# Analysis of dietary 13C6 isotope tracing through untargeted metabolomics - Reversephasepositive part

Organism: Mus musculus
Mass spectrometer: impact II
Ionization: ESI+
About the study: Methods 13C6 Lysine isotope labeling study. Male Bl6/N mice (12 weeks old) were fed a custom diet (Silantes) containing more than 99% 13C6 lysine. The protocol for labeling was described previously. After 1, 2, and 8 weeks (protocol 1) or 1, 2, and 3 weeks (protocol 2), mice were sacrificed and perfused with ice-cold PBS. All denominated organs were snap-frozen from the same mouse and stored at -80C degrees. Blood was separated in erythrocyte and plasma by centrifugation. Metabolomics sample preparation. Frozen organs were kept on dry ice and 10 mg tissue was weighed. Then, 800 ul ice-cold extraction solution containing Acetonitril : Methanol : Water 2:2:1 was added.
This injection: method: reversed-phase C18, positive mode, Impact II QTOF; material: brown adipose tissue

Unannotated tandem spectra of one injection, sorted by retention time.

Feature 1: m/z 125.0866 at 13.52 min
strong, > 50 %: 42.011 | medium, 10–50 %: 83.034, 122.069, 123.028, 123.066 | weak, ≤ 10 %: 77.014, 105.043, 107.033

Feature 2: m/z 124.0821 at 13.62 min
strong, > 50 %: 42.011 | medium, 10–50 %: 83.034 | weak, ≤ 10 %: 62.903, 64.902, 95.033, 122.070

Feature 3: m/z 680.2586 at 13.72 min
strong, > 50 %: 365.124 | medium, 10–50 %: 337.090, 366.127 | weak, ≤ 10 %: 338.092, 367.131

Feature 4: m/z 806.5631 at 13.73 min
strong, > 50 %: 146.955, 184.048 | medium, 10–50 %: 86.069, 621.500, 804.596 | weak, ≤ 10 %: 87.073, 95.058, 124.973, 185.050, 600.523, 601.536, 622.505, 623.511, 624.525, 745.516, 747.524, 780.589

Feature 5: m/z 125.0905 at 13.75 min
strong, > 50 %: 42.011 | medium, 10–50 %: 83.034, 122.070, 123.065 | weak, ≤ 10 %: 64.902, 107.033

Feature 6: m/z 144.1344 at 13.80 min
strong, > 50 %: 62.904, 88.049 | medium, 10–50 %: 64.902, 71.023, 103.928, 121.939, 131.934, 133.932 | weak, ≤ 10 %: 57.046, 102.063, 105.926, 123.937

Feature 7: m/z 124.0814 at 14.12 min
strong, > 50 %: 42.011 | medium, 10–50 %: 62.904, 83.033, 122.069 | weak, ≤ 10 %: 64.901, 80.022

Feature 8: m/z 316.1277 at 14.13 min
strong, > 50 %: 105.006, 149.033 | medium, 10–50 %: 77.012 | weak, ≤ 10 %: 87.017, 97.038, 106.010, 150.036, 187.990, 256.244

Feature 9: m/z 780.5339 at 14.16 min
strong, > 50 %: 184.048 | medium, 10–50 %: 146.955 | weak, ≤ 10 %: 86.070, 597.500

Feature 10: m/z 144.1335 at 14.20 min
strong, > 50 %: 62.904, 88.049 | medium, 10–50 %: 64.902, 103.928, 121.939, 123.937, 131.934, 133.932 | weak, ≤ 10 %: 71.023

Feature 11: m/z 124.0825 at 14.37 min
strong, > 50 %: 42.011 | medium, 10–50 %: 62.903, 83.033, 122.070 | weak, ≤ 10 %: 95.034

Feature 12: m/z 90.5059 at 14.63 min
strong, > 50 %: 57.910 | medium, 10–50 %: 59.905, 78.973, 87.978 | weak, ≤ 10 %: 79.971, 83.910, 84.918, 88.976

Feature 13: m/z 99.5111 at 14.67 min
strong, > 50 %: 57.910, 78.972, 87.978 | medium, 10–50 %: 56.940, 59.905, 60.982, 69.986, 74.911, 78.991, 79.970, 83.970, 88.976, 96.983, 97.974 | weak, ≤ 10 %: 42.011, 69.968, 84.919, 84.968, 89.973, 92.975

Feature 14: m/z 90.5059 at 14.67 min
strong, > 50 %: 57.910 | medium, 10–50 %: 59.905, 87.977, 88.975 | weak, ≤ 10 %: 61.902, 74.912, 78.973, 83.971, 84.919
